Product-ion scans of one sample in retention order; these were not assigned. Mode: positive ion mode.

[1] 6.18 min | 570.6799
87.0413:10
89.0577:55
95.0845:8
102.0666:10
121.0990:9
125.0934:11
133.0818:100
135.1138:9
145.0819:9
147.1117:8
153.1236:18
177.1062:32
195.1166:9
211.1626:10
261.2125:10
305.2384:32
306.2406:10
323.2480:44
324.2517:12
437.2231:9
481.2497:10
525.2740:11

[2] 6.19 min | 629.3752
87.0419:8
89.0579:56
95.0830:9
109.0979:6
133.0819:100
134.0867:8
145.0817:10
149.1284:8
153.1235:15
177.1066:46
195.1171:12
211.1627:8
239.1417:8
261.2126:12
305.2373:41
306.2416:13
323.2477:43
324.2509:10
481.2480:6
525.2720:9
569.2974:9
613.3246:9

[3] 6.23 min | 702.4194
87.0448:5
89.0604:39
101.0596:8
102.0678:5
124.0803:6
133.0857:100
145.0856:7
175.0966:5
177.1117:37
185.1173:5
195.1216:6
221.1368:9
239.1503:5
305.2471:21
306.2514:5
323.2570:16
437.2353:5
481.2605:7
525.2868:8
569.3112:6
613.3363:7
657.3665:5

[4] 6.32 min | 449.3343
88.0760:7
89.0600:4
95.0858:5
100.0750:20
114.0876:3
123.1162:3
130.0854:5
131.0909:4
133.0854:6
135.1139:3
148.0960:100
149.0986:8
165.0893:40
166.0949:7
205.1198:3
302.2464:94
303.2495:28
304.2569:3
346.2689:3
446.3590:36
447.3630:18
449.3348:79

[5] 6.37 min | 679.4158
89.0594:44
133.0843:100
144.0748:6
145.0852:9
153.1267:7
177.1101:37
199.1304:6
221.1366:8
239.1485:7
279.2278:8
305.2421:19
321.2377:8
323.2534:50
324.2561:9
339.2493:7
393.2039:7
437.2279:7
481.2567:9
525.2789:9
569.3069:8
613.3321:9
657.3556:9

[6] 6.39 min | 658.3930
87.0431:7
89.0601:55
101.0591:6
102.0676:7
124.0789:6
131.0690:6
133.0851:100
134.0878:7
145.0842:7
177.1116:44
221.1373:10
239.1505:6
277.2128:6
283.1750:5
305.2452:9
307.2588:8
321.2393:8
323.2556:48
324.2582:12
525.2841:7
569.3108:8
613.3354:7

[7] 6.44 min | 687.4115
87.0455:7
89.0603:57
101.0601:8
131.0699:7
133.0856:100
134.0900:8
145.0854:8
175.0951:7
177.1110:41
199.1315:8
221.1376:9
239.1510:7
279.2304:7
305.2475:13
307.2625:9
321.2432:8
323.2562:35
324.2581:7
325.2725:8
569.3114:9
685.3876:7
687.4192:11

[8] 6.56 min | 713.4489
87.0460:7
89.0611:48
101.0612:7
131.0708:7
133.0868:100
134.0903:6
145.0874:10
175.0988:5
177.1134:40
195.1254:5
211.1711:11
221.1406:6
279.2335:10
283.1770:5
305.2504:5
307.2644:39
308.2680:8
321.2435:9
323.2599:10
325.2756:35
326.2787:8
525.2909:6

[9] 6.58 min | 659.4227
87.0465:6
89.0613:59
101.0620:9
131.0718:5
133.0872:100
134.0905:6
145.0882:11
177.1143:37
199.1312:6
211.1706:7
221.1391:8
239.1510:6
279.2332:10
305.2492:6
307.2656:41
308.2684:8
321.2461:9
323.2612:11
325.2768:40
326.2816:8
525.2934:6
657.3729:17

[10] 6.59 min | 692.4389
87.0455:8
89.0614:51
101.0613:6
124.0824:7
131.0722:6
133.0872:100
134.0901:7
145.0874:10
155.1008:5
175.0983:7
177.1142:41
221.1402:8
239.1520:6
305.2495:10
307.2654:50
308.2693:11
321.2447:7
323.2605:7
325.2764:42
326.2795:9
569.3170:6
689.4490:7

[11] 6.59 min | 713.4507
87.0462:7
89.0614:46
101.0615:7
102.0694:4
131.0707:8
133.0874:100
134.0905:6
145.0875:6
175.0988:5
177.1137:37
221.1403:7
245.2292:6
279.2334:5
305.2507:6
307.2657:54
308.2702:11
321.2434:6
323.2617:7
325.2773:33
326.2816:7
569.3198:5
613.3488:5

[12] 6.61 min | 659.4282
87.0465:7
89.0618:53
101.0612:7
102.0685:5
109.1032:5
131.0723:5
133.0878:100
134.0920:6
145.0877:8
177.1144:38
195.1257:6
221.1414:7
245.2299:6
263.2406:5
279.2365:5
305.2505:5
307.2672:52
308.2709:11
323.2616:14
325.2776:64
326.2810:14
657.3741:10

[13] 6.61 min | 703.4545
87.0461:7
89.0619:45
95.0873:4
101.0617:6
124.0825:6
131.0722:5
133.0879:100
134.0906:6
145.0884:8
175.0996:6
177.1142:36
195.1255:5
221.1410:7
239.1526:5
245.2300:6
305.2521:7
307.2671:58
308.2702:13
323.2620:8
325.2778:53
326.2810:12
701.4015:7

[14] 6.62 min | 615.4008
87.0462:8
89.0618:50
95.0885:7
101.0621:6
102.0700:8
109.1037:5
124.0831:8
133.0877:100
134.0911:6
145.0890:6
175.0992:5
177.1138:31
195.1253:7
221.1396:7
239.1525:6
245.2287:5
307.2672:49
308.2708:9
323.2617:13
325.2778:87
326.2800:21
613.3466:7

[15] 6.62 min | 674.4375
87.0465:8
89.0619:52
95.0876:5
101.0617:6
102.0690:6
131.0712:5
133.0877:100
134.0914:8
145.0873:8
175.0980:5
177.1144:39
195.1251:6
221.1405:7
239.1516:5
245.2289:7
263.2420:5
305.2497:5
307.2666:58
308.2696:15
323.2620:8
325.2776:83
326.2812:18

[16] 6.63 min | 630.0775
87.0465:8
89.0617:48
95.0878:6
101.0613:7
102.0697:6
109.1031:6
133.0877:98
134.0900:6
145.0883:9
177.1142:36
195.1250:8
199.1356:6
221.1421:6
239.1526:7
245.2282:7
263.2407:7
283.1781:6
307.2664:54
308.2703:14
323.2618:8
325.2778:100
326.2815:23

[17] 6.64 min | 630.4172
87.0468:8
89.0624:47
95.0889:4
101.0623:6
109.1039:6
124.0843:5
131.0739:4
133.0890:89
134.0920:8
145.0893:7
177.1160:28
195.1269:7
221.1415:5
239.1530:6
245.2313:6
263.2410:7
283.1803:5
307.2693:43
308.2721:11
323.2656:5
325.2801:100
326.2836:22

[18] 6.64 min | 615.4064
87.0475:7
89.0624:43
95.0880:6
101.0617:6
109.1040:6
131.0728:5
133.0888:82
134.0924:6
145.0894:7
177.1157:30
183.1417:4
195.1270:8
199.1371:7
221.1430:4
239.1536:6
245.2309:7
263.2428:6
283.1809:5
307.2688:43
308.2724:10
325.2800:100
326.2845:21

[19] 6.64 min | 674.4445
87.0467:7
89.0624:48
95.0883:5
101.0624:6
109.1037:5
124.0840:5
131.0730:5
133.0888:100
134.0926:8
145.0900:6
175.1003:5
177.1158:34
195.1270:7
221.1437:7
239.1545:6
245.2315:8
263.2423:7
283.1821:5
307.2692:62
308.2729:15
325.2800:100
326.2843:22

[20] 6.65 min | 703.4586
87.0473:7
89.0626:47
95.0875:5
101.0622:6
124.0834:4
131.0731:5
133.0888:100
134.0927:7
145.0895:9
155.1023:4
175.1008:5
177.1159:35
195.1271:6
221.1431:7
239.1544:5
245.2306:6
263.2425:5
283.1806:5
307.2695:69
308.2731:15
325.2806:68
326.2832:15

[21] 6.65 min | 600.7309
87.0472:5
89.0626:39
95.0876:5
101.0624:4
102.0706:4
109.1044:5
133.0887:75
134.0922:4
145.0886:6
161.1352:4
177.1160:22
195.1267:7
199.1382:4
239.1522:5
245.2307:6
263.2414:5
283.1788:4
307.2693:38
308.2721:10
323.2648:4
325.2802:100
326.2833:20

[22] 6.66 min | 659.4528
87.0495:9
89.0653:58
95.0915:7
101.0653:7
109.1073:5
123.1235:5
124.0881:6
133.0931:100
134.0955:6
145.0931:8
175.1052:5
177.1215:32
195.1322:7
221.1498:5
239.1610:7
245.2381:8
263.2503:7
283.1896:5
307.2791:77
308.2822:15
325.2905:91
326.2946:21

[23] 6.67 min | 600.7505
87.0492:5
89.0653:45
95.0908:6
101.0658:5
102.0737:4
109.1067:6
131.0777:4
133.0931:82
134.0975:5
145.0934:7
151.1051:6
177.1217:24
195.1324:8
199.1420:5
221.1508:4
239.1603:5
245.2386:5
263.2514:7
307.2790:46
308.2823:10
325.2906:100
326.2945:21

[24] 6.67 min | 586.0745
87.0501:6
89.0651:46
95.0913:7
101.0652:5
102.0737:5
109.1067:4
133.0931:77
134.0972:6
145.0943:8
151.1052:8
175.1059:4
177.1212:26
183.1470:5
195.1326:7
199.1434:6
239.1612:4
245.2394:7
263.2503:7
307.2788:45
308.2815:9
325.2905:100
326.2942:24

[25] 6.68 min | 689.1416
87.0495:8
89.0653:51
95.0922:6
101.0660:10
109.1070:6
124.0876:5
131.0775:5
133.0931:100
134.0973:7
145.0935:8
175.1064:6
177.1216:35
178.1250:5
195.1322:5
221.1494:7
245.2385:7
263.2508:6
283.1881:5
307.2789:86
308.2831:19
325.2908:54
326.2941:12

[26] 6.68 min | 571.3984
87.0496:7
89.0653:49
95.0910:8
101.0660:4
109.1061:5
121.1080:5
133.0933:79
134.0959:5
145.0933:8
151.1049:10
177.1216:24
183.1465:7
195.1338:9
199.1433:8
239.1609:5
245.2400:8
263.2485:7
279.2463:5
307.2789:50
308.2826:13
325.2907:100
326.2930:23

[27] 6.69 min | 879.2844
87.0521:5
89.0679:29
101.0686:6
131.0806:5
133.0968:74
134.1004:5
145.0976:6
175.1101:6
177.1265:32
178.1301:3
195.1384:3
221.1560:8
239.1682:4
245.2467:4
263.2573:4
265.1857:3
283.1968:4
307.2878:100
308.2911:22
325.2999:9
327.2273:4
371.2580:3

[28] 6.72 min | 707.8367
87.0522:7
89.0675:36
95.0940:5
101.0681:7
102.0757:4
109.1097:3
124.0912:6
131.0810:5
133.0963:80
134.1001:5
145.0977:7
155.1110:5
175.1103:5
177.1259:33
178.1301:3
221.1555:6
245.2426:3
263.2560:5
293.2693:5
307.2866:100
308.2900:24
309.2948:4

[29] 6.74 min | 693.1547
87.0510:5
89.0669:35
95.0929:5
101.0675:6
102.0752:4
109.1095:4
123.1256:3
124.0903:4
131.0802:5
133.0954:72
134.0992:5
145.0967:7
155.1103:4
175.1094:4
177.1246:28
221.1539:5
245.2430:4
263.2550:5
305.2686:11
307.2842:100
308.2877:24
309.2952:4

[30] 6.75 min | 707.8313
87.0513:5
89.0670:30
95.0932:4
101.0675:6
102.0748:4
109.1093:4
124.0898:5
131.0805:5
133.0955:71
134.0982:5
145.0964:7
155.1108:4
175.1085:4
177.1245:28
221.1539:5
245.2434:5
263.2552:5
293.2675:4
307.2845:100
308.2879:24
309.2937:4
325.2979:4

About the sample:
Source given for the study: food metagenome
Mass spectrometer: maXis
Study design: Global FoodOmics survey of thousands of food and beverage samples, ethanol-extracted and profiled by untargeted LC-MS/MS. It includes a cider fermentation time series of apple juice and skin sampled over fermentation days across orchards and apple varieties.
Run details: method: C18 reverse phase, positive ESI, maXis Impact HD; extract: ethanol-water
Title: GFOP - Food - Plate1-26;28
Repository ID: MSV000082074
